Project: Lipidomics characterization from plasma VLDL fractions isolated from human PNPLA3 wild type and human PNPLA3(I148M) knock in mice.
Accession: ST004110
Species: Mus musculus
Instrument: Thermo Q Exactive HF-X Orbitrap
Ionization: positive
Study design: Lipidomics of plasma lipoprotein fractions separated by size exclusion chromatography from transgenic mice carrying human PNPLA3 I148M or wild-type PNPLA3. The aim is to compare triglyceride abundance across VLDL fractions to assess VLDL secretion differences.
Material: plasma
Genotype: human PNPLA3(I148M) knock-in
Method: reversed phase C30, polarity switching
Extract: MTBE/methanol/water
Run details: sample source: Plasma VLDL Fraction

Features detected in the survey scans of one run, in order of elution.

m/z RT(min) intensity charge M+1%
283.0804 25.09 3.6e5 - -
990.8661 25.09 1.9e5 - -
690.6190 25.09 1.9e5 - -
278.1602 25.09 1.9e5 - -
232.1546 25.12 2.1e5 - -
705.5914 25.13 2.7e5 - -
668.6183 25.14 2.3e5 - -
725.6886 25.16 1.8e5 - -
787.6886 25.19 2.8e5 - -
986.8902 25.20 3.4e5 - -
437.1936 25.20 2.8e5 - -
638.6279 25.20 2.1e5 - -
263.0816 25.20 2.1e5 - -
1077.1617 25.20 1.9e5 - -
1072.0630 25.22 1.8e5 - -
265.1272 25.23 2.7e5 - -
233.0785 25.25 3.5e5 - -
220.1058 25.25 1.8e5 - -
207.0852 25.26 3.7e5 - -
275.1234 25.28 7.2e5 - -
248.1121 25.28 2.2e5 - -
658.5109 25.28 2.1e5 - -
341.2663 25.29 4.7e5 - -
343.2459 25.29 1.8e5 - -
355.2818 25.31 1.1e6 1 23
253.1272 25.31 9.6e5 - -
281.1356 25.31 5.8e5 - -
261.1310 25.31 5.6e5 - -
297.1222 25.31 4.8e5 - -
224.1759 25.31 4.0e5 - -
309.2280 25.31 3.2e5 - -
249.1335 25.31 3.2e5 - -
281.1595 25.31 2.9e5 - -
369.2979 25.31 2.8e5 - -
425.2872 25.31 2.5e5 - -
343.2244 25.31 2.2e5 - -
210.0986 25.31 2.0e5 - -
204.1242 25.31 2.0e5 - -
281.1972 25.32 1.2e6 - -
213.0871 25.32 1.0e6 - -
